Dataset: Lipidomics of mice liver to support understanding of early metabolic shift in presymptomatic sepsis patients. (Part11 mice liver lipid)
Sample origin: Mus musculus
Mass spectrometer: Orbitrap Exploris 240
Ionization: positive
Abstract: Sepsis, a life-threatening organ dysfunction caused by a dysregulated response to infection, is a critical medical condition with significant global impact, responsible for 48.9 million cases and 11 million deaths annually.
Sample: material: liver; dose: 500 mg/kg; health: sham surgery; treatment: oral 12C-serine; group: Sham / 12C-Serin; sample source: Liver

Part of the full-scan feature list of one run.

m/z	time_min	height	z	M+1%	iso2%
739.550	20.27	1.3e5	-	-	-
733.547	20.29	1.4e5	-	-	-
218.920	20.34	1.8e5	-	-	-
687.507	20.40	1.4e5	-	-	-
701.192	20.42	1.2e5	-	-	-
685.436	20.46	2.2e5	-	-	-
672.411	20.54	1.2e5	-	-	-
778.583	20.59	1.2e5	-	-	-
789.577	20.61	1.1e5	-	-	-
897.666	20.62	1.5e5	-	-	-
243.942	20.65	2.5e5	-	-	-
245.100	20.67	2.2e5	-	-	-
686.440	20.67	1.1e5	-	-	-
721.579	20.71	4.2e5	-	-	-
722.582	20.74	1.9e5	1	28	-
955.707	20.84	1.2e5	-	-	-
216.923	20.95	5.3e5	-	-	-
345.898	20.97	1.7e5	-	-	-
368.425	20.97	1.2e5	-	-	-
420.885	20.98	3.2e5	-	-	-
624.847	20.98	2.2e5	-	-	-
352.898	20.98	1.8e5	-	-	-
515.892	20.98	1.2e5	-	-	-
304.300	20.99	3.2e5	1	25	-
488.873	20.99	2.4e5	-	-	-
556.860	20.99	2.3e5	-	-	-
332.331	20.99	1.8e5	1	24	-
692.835	20.99	1.8e5	-	-	-
447.904	20.99	1.5e5	-	-	-
828.810	20.99	1.2e5	-	-	-
217.105	21.00	2.6e5	-	-	-
340.932	21.00	1.7e5	-	-	-
569.434	21.00	1.5e5	-	-	-
279.179	21.00	1.3e5	-	-	-
284.331	21.00	1.1e5	-	-	-
295.957	21.01	3.8e5	-	-	-
408.919	21.01	3.7e5	-	-	-
476.907	21.01	2.6e5	1	22	-
544.894	21.01	2.5e5	1	19	-
760.821	21.01	1.5e5	-	-	-
310.009	21.01	1.5e5	-	-	-
349.018	21.01	1.1e5	-	-	-
430.914	21.02	1.0e6	1	6	-
498.901	21.02	6.6e5	1	8	-
362.926	21.02	6.6e5	1	8	-
566.889	21.02	5.9e5	1	9	-
634.876	21.02	5.5e5	-	-	-
272.944	21.02	5.1e5	1	16	14
702.864	21.02	4.4e5	1	13	-
395.411	21.02	4.3e5	1	27	-
770.851	21.02	3.0e5	-	-	-
838.840	21.02	2.5e5	-	-	-
446.888	21.02	2.3e5	-	-	-
906.826	21.02	2.0e5	-	-	-
304.895	21.02	1.7e5	-	-	-
718.837	21.02	1.4e5	-	-	-
378.901	21.02	1.4e5	-	-	-
440.870	21.02	1.2e5	-	-	-
816.845	21.02	1.2e5	1	51	-
974.814	21.02	1.2e5	-	-	-
242.925	21.03	3.5e5	-	-	-
612.881	21.03	2.3e5	1	25	-
680.869	21.03	2.1e5	1	22	-
764.833	21.03	1.9e5	1	26	-
582.863	21.03	1.9e5	-	-	-
748.856	21.03	1.8e5	1	23	-
220.935	21.03	1.7e5	-	-	-
832.820	21.03	1.6e5	1	30	-
514.875	21.03	1.6e5	-	-	-
346.009	21.03	1.5e5	-	-	-
650.850	21.03	1.4e5	-	-	-
356.909	21.03	1.4e5	-	-	-
786.825	21.03	1.2e5	-	-	-
854.813	21.03	1.1e5	1	49	-
900.808	21.03	1.1e5	1	39	-
288.922	21.05	7.6e5	-	-	-
424.897	21.05	3.5e5	-	-	-
492.884	21.05	2.8e5	-	-	-
560.871	21.05	2.6e5	-	-	-
628.859	21.05	2.2e5	-	-	-
300.895	21.05	2.1e5	-	-	-
696.846	21.05	2.0e5	1	24	-
504.859	21.05	1.3e5	-	-	-
368.883	21.06	1.4e5	-	-	-
572.847	21.06	1.1e5	-	-	-
436.871	21.07	1.3e5	-	-	-
232.908	21.09	1.3e5	-	-	-
362.866	21.13	1.3e5	-	-	-
294.878	21.13	1.2e5	-	-	-
513.843	21.18	2.2e5	-	-	-
379.014	21.18	1.3e5	-	-	-
334.915	21.26	1.1e5	-	-	-
758.570	21.31	3.2e5	1	47	-
782.570	21.31	2.7e5	1	54	-
806.570	21.31	1.5e5	1	50	-
